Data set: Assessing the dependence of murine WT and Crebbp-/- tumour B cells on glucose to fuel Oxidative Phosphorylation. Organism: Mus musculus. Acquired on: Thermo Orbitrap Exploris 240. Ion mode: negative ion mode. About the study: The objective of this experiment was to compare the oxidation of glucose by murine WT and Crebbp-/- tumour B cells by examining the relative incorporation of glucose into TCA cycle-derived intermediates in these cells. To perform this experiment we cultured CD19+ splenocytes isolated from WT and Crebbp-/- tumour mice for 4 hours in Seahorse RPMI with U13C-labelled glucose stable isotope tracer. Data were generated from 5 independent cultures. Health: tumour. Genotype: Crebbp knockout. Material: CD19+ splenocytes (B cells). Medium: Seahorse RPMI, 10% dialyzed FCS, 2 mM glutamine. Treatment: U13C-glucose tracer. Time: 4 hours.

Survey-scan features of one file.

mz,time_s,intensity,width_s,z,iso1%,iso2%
251.101,364,6.7e4,8,-,-,-
505.151,364,4.8e4,83,-,-,-
179.056,364,3.8e4,67,-,-,-
325.144,365,1.9e5,11,1,13,-
169.052,365,3.8e4,52,-,-,-
164.035,366,5.5e4,130,-,-,-
366.035,368,9.3e4,92,-,-,-
83.014,368,4.3e4,207,-,-,-
210.932,369,6.6e5,4,-,-,-
166.051,369,4.0e4,20,-,-,-
106.041,370,1.7e5,6,-,-,-
90.971,370,8.6e4,44,-,-,-
435.101,371,7.2e4,6,-,-,-
264.005,371,5.2e4,5,-,-,-
224.013,372,3.3e5,7,-,-,-
226.010,372,8.6e4,5,-,-,-
184.062,374,1.7e5,97,-,-,-
170.833,374,1.3e5,12,-,-,-
187.098,374,1.1e5,12,-,-,-
171.832,374,9.3e4,4,-,-,-
74.962,374,4.6e4,25,-,-,-
179.035,374,4.6e4,24,-,-,-
191.020,375,4.8e5,129,1,8,-
208.986,375,3.4e5,19,-,-,-
173.009,375,1.5e5,18,-,-,-
542.007,375,5.7e4,7,-,-,-
446.019,375,4.8e4,8,-,-,-
169.834,376,2.2e5,19,-,-,-
165.058,376,9.7e4,17,-,-,-
137.987,376,4.1e4,56,-,-,-
173.829,376,4.0e4,16,-,-,-
189.040,376,3.8e4,42,-,-,-
417.180,377,7.9e5,12,1,18,31
197.808,377,4.3e5,6,-,-,-
195.811,377,3.1e5,6,-,-,-
459.142,377,2.0e5,18,-,-,-
226.012,377,2.0e5,12,-,-,-
310.130,377,1.3e5,26,1,20,-
668.233,377,1.2e5,15,-,-,-
133.051,377,8.5e4,14,-,-,-
172.830,377,7.6e4,10,-,-,-
228.009,377,7.5e4,13,-,-,-
168.836,377,7.0e4,14,-,-,-
216.088,377,5.3e4,19,-,-,-
329.153,377,4.9e4,15,-,-,-
312.145,377,4.3e4,12,-,-,-
330.165,377,3.7e4,7,-,-,-
237.124,377,7.6e5,39,-,-,-
294.993,377,1.6e5,14,-,-,-
273.101,377,1.2e5,10,-,-,-
328.169,377,1.1e5,11,-,-,-
246.054,377,1.0e5,5,-,-,-
171.832,377,9.2e4,6,-,-,-
270.898,377,7.5e4,9,-,-,-
422.159,377,7.3e4,10,-,-,-
311.114,377,6.8e4,15,-,-,-
329.124,377,6.8e4,14,-,-,-
189.077,377,5.3e4,16,-,-,-
190.036,377,4.5e4,16,-,-,-
293.997,377,4.3e4,19,-,-,-
379.945,377,4.3e4,13,-,-,-
167.837,378,2.5e5,17,-,-,-
268.901,378,1.5e5,10,-,-,-
573.062,378,1.3e5,13,-,-,-
132.954,378,9.3e4,10,-,-,-
421.930,378,8.1e4,14,-,-,-
290.906,378,7.3e4,10,-,-,-
670.229,378,6.6e4,16,-,-,-
728.188,378,6.6e4,12,-,-,-
419.933,378,5.6e4,15,-,-,-
346.878,378,5.0e4,6,-,-,-
150.887,378,4.9e4,15,-,-,-
633.018,378,4.4e4,15,-,-,-
256.059,378,3.9e4,12,-,-,-
327.109,378,3.8e4,13,-,-,-
363.971,379,2.2e5,14,-,-,-
130.957,379,2.1e5,10,-,-,-
212.928,379,1.7e5,13,-,-,-
364.889,379,1.4e5,11,-,-,-
233.924,379,1.0e5,11,-,-,-
726.192,379,7.9e4,12,-,-,-
365.968,379,7.9e4,15,-,-,-
366.886,379,7.6e4,10,-,-,-
519.097,379,7.4e4,15,-,-,-
577.056,379,5.7e4,12,-,-,-
347.138,379,5.7e4,14,-,-,-
423.927,379,4.5e4,13,-,-,-
203.056,379,3.9e4,88,-,-,-
209.934,380,7.2e5,11,1,18,40
232.925,380,6.4e5,13,-,-,-
304.016,380,6.1e5,17,1,9,70
457.145,380,5.1e5,18,1,15,-
515.104,380,3.1e5,15,1,21,76
287.912,380,2.8e5,11,1,13,44
361.974,380,2.1e5,14,-,-,-
275.935,380,1.4e5,18,-,-,-
188.093,380,1.4e5,15,-,-,-
575.059,380,1.3e5,14,-,-,-
308.010,380,9.9e4,15,-,-,-
171.832,380,7.6e4,9,-,-,-
